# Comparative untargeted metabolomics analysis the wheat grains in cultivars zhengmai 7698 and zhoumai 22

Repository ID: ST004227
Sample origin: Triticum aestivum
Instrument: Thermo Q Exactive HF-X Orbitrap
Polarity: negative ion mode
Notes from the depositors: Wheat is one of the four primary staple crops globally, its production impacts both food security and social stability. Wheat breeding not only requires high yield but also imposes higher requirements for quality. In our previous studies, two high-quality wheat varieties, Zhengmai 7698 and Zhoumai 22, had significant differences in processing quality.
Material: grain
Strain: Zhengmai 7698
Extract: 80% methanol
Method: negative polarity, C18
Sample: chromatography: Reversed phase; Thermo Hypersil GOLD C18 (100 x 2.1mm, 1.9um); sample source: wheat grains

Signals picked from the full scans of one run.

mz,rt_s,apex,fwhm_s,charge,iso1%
679.391,555,5.5e6,4,1,33
1040.243,555,4.7e6,6,1,41
350.270,555,3.3e6,5,1,30
1108.230,555,2.8e6,6,-,-
654.605,555,1.9e6,14,1,59
621.437,555,1.7e6,8,1,55
830.265,555,1.6e6,8,-,-
1176.217,555,1.6e6,7,-,-
690.277,555,1.5e6,8,-,-
575.411,555,1.2e6,9,-,-
731.264,555,1.1e6,9,-,-
609.558,555,1.1e6,15,1,42
898.251,555,1.1e6,10,-,-
793.385,555,1.0e6,5,-,-
121.028,556,7.7e6,24,-,-
453.201,556,3.4e6,8,1,27
606.511,556,2.2e6,13,1,41
311.296,556,1.9e6,9,-,-
455.317,556,1.5e6,6,-,-
760.558,556,1.3e6,14,-,-
715.553,556,1.3e6,13,-,-
1109.233,556,1.2e6,7,-,-
818.629,556,1.0e6,15,-,-
395.291,557,2.4e6,5,1,21
951.526,557,1.8e6,9,1,71
283.228,557,1.3e6,7,-,-
391.322,557,1.1e6,9,-,-
469.332,557,3.0e6,5,1,31
1026.605,558,1.9e6,6,1,83
779.223,559,3.3e6,5,1,33
507.064,559,1.1e6,6,-,-
782.496,559,7.6e6,27,-,-
711.236,559,6.2e6,5,1,25
847.210,559,2.1e6,6,1,40
915.198,559,1.8e6,5,-,-
634.296,559,1.8e6,9,1,30
971.610,559,1.5e6,5,1,69
1288.833,559,1.5e6,5,1,66
411.242,559,1.4e6,5,-,-
588.253,560,7.2e6,4,1,21
